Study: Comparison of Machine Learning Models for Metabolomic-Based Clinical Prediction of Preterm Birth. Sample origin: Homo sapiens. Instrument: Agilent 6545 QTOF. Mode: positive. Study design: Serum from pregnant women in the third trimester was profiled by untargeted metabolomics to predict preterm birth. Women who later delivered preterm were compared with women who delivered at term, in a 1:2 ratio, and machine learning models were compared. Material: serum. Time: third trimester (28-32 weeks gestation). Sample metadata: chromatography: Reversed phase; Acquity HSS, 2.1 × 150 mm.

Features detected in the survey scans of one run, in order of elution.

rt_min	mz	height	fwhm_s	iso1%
3.47	270.095	1.4e3	3	-
3.47	379.183	1.3e3	7	20
3.47	635.324	7.9e2	3	-
3.47	447.133	7.4e2	3	-
3.47	335.090	8.3e2	5	-
3.47	494.245	5.2e2	4	-
3.48	301.125	3.2e3	4	14
3.49	431.226	2.8e3	3	-
3.49	515.282	1.9e3	3	26
3.49	531.277	5.0e2	12	-
3.49	142.539	5.0e2	4	-
3.49	256.116	9.1e2	4	-
3.50	576.313	5.1e2	4	-
3.50	464.235	1.5e3	5	32
3.50	269.099	1.1e3	13	-
3.50	200.090	9.8e2	5	-
3.50	208.101	5.5e2	4	-
3.50	237.109	4.8e2	5	-
3.51	193.084	2.0e3	5	-
3.51	289.125	1.9e3	4	-
3.51	197.128	1.3e3	6	-
3.51	321.150	1.0e3	6	-
3.51	299.113	7.5e2	3	-
3.51	297.093	6.1e2	6	-
3.52	185.114	2.4e3	3	-
3.52	172.052	1.2e3	4	-
3.52	173.108	1.2e3	3	-
3.53	241.104	3.4e3	7	11
3.53	236.128	2.7e3	3	16
3.53	233.063	1.3e3	3	-
3.53	373.191	1.1e3	16	-
3.53	189.123	8.5e2	3	-
3.53	284.160	7.7e2	3	-
3.53	258.108	6.7e2	4	-
3.53	115.075	6.7e2	5	-
3.53	177.050	6.0e2	3	-
3.53	167.031	5.1e2	5	-
3.53	255.132	4.9e2	3	-
3.53	295.114	4.8e2	3	-
3.53	397.304	1.1e3	3	-
3.53	237.159	9.4e2	4	-
3.53	112.076	5.7e2	4	-
3.54	167.068	1.8e3	4	-
3.54	253.154	1.0e3	4	-
3.55	337.172	1.8e3	5	18
3.55	127.039	6.0e2	7	-
3.55	271.115	2.0e3	4	-
3.55	189.014	8.5e2	4	-
3.55	388.183	7.5e2	4	-
3.55	325.125	5.9e2	4	-
3.55	286.125	5.7e2	4	-
3.55	568.259	5.5e2	3	-
3.56	226.016	1.6e3	4	-
3.56	215.023	6.8e2	4	-
3.56	454.191	5.0e2	5	-
3.56	410.228	2.1e3	6	-
3.56	96.520	1.0e3	5	-
3.56	237.004	5.3e2	4	-
3.56	85.012	5.2e2	4	-
3.57	150.044	3.0e3	3	-
3.57	131.036	2.7e3	4	-
3.57	261.064	2.5e3	4	11
3.57	299.079	2.0e3	3	-
3.57	210.044	1.3e3	5	-
3.57	379.133	1.1e3	2	-
3.57	291.132	8.6e2	6	-
3.57	479.122	7.8e2	3	-
3.57	575.303	6.5e2	5	-
3.57	618.316	6.1e2	12	-
3.57	97.991	5.7e2	5	-
3.57	95.049	5.5e2	4	-
3.57	321.061	4.9e2	3	-
3.57	591.298	4.8e2	3	-
3.57	193.045	5.4e2	5	-
3.58	187.097	2.5e3	4	-
3.58	448.240	1.9e3	5	27
3.58	56.049	7.9e2	3	-
3.58	285.120	7.2e2	3	-
3.58	126.091	3.3e3	3	-
3.58	209.129	2.8e3	3	12
3.58	617.314	1.5e3	13	-
3.58	103.590	1.3e3	4	-
3.58	582.298	1.0e3	3	-
3.58	433.213	9.6e2	6	-
3.58	195.149	6.2e2	4	-
3.59	148.112	6.0e2	3	-
3.59	165.138	5.5e2	4	-
3.59	297.181	4.9e2	9	-
3.60	184.169	2.3e3	4	13
3.60	543.283	2.1e3	6	22
3.60	245.099	1.7e3	8	-
3.60	128.106	8.3e2	3	-
3.60	211.057	6.7e2	3	-
3.60	200.128	5.8e2	4	-
3.60	132.102	2.7e3	4	-
3.60	158.118	1.6e3	3	-
3.60	199.058	1.3e3	7	-
3.60	182.081	1.3e3	5	-
3.60	168.100	1.2e3	5	-
3.60	345.151	5.9e2	7	-
3.61	271.165	4.8e2	4	-
3.61	225.073	1.9e3	3	-
3.61	221.078	1.4e3	10	-
3.61	216.055	7.1e2	4	-
3.61	194.079	6.1e2	8	-
3.62	197.085	8.7e2	2	-
3.62	106.041	5.9e2	6	-
3.62	180.100	1.3e3	6	-
3.62	515.282	8.3e2	4	-
3.62	175.084	5.7e2	4	-
3.63	259.151	1.0e3	4	-
3.63	174.091	7.7e2	4	-
3.63	221.127	5.8e2	6	-
3.63	374.204	7.0e2	3	-
3.63	316.212	6.0e2	3	-
3.63	653.362	5.5e2	4	-
3.63	244.154	5.1e2	5	-
3.64	275.136	1.5e3	10	-
3.64	189.124	1.2e3	3	-
3.64	222.074	4.8e2	5	-
3.64	624.371	4.8e2	5	-
3.65	215.089	2.7e3	3	-
3.65	437.225	1.2e3	3	-
3.65	556.309	6.7e2	4	-
3.65	161.058	6.3e2	4	-
3.65	90.976	5.4e2	34	-
3.66	117.549	1.1e3	4	-
3.66	227.175	3.3e3	3	13
3.66	249.157	2.6e3	3	15
3.66	97.036	2.5e3	4	-
3.66	198.044	1.8e3	4	-
3.67	413.215	2.8e3	6	23
3.67	171.099	1.5e3	3	-
3.68	213.073	9.3e2	6	-
3.69	303.140	1.7e3	9	-
3.69	272.185	1.4e3	3	-
3.69	172.097	1.1e3	4	-
3.69	207.063	9.3e2	11	-
3.69	265.115	5.2e2	4	-
3.69	344.157	1.8e3	3	-
3.69	158.096	9.3e2	5	-
3.69	223.142	6.0e2	3	-
3.70	531.313	1.1e3	3	36
3.70	184.097	7.8e2	4	-
3.71	265.190	5.4e2	3	-
3.71	300.201	1.7e3	3	-
3.72	195.099	2.5e3	4	-
3.72	102.091	2.1e3	6	-
3.72	217.098	2.1e3	3	16
3.72	283.173	1.2e3	3	-
3.72	238.105	1.0e3	4	-
3.72	112.075	5.7e2	4	-
3.72	99.080	5.5e2	2	-
3.72	131.049	1.9e3	3	-
3.72	136.047	9.3e2	4	-
3.72	161.064	6.7e2	4	-
3.72	127.040	5.2e2	3	-
3.73	225.043	2.3e3	3	-
3.73	122.045	1.9e3	3	-
3.73	81.017	1.3e3	3	-
3.73	130.030	9.7e2	3	-
3.73	110.536	8.2e2	4	-
3.73	102.032	7.4e2	4	-
3.73	142.054	6.9e2	2	-
3.73	297.094	6.5e2	4	-
3.73	180.578	5.2e2	3	-
3.73	163.073	2.1e3	4	-
3.73	335.157	2.0e3	3	25
3.73	169.086	1.8e3	4	-
3.73	133.539	9.8e2	3	-
3.73	205.105	8.3e2	3	-
3.73	156.138	5.1e2	4	-
3.74	515.283	1.9e3	3	27
3.74	245.045	9.6e2	4	-
3.74	187.096	9.2e2	5	-
3.74	243.054	6.5e2	4	-
3.74	142.544	6.4e2	4	-
3.74	333.177	4.9e2	7	-
3.74	653.361	2.1e3	3	-
3.74	151.075	9.6e2	3	-
3.74	273.129	5.6e2	5	-
3.75	365.177	8.7e2	7	-
3.75	503.318	5.8e2	2	-
3.75	160.957	5.6e2	137	-
3.76	252.134	1.7e3	3	-
3.76	226.112	6.4e2	11	-
3.76	475.324	1.7e3	2	25
3.76	352.221	1.4e3	4	-
3.76	154.086	8.9e2	4	-
3.77	239.139	2.8e3	3	-
3.77	245.099	1.8e3	4	-
3.77	330.178	2.5e3	3	15
3.77	487.287	1.4e3	2	-
3.77	159.112	6.8e2	4	-
3.77	211.144	6.4e2	4	-
3.78	319.135	2.5e3	4	-
3.78	140.107	2.3e3	3	-
3.78	185.079	1.7e3	3	-
3.78	237.110	6.3e2	4	-
3.79	321.049	7.1e2	3	-
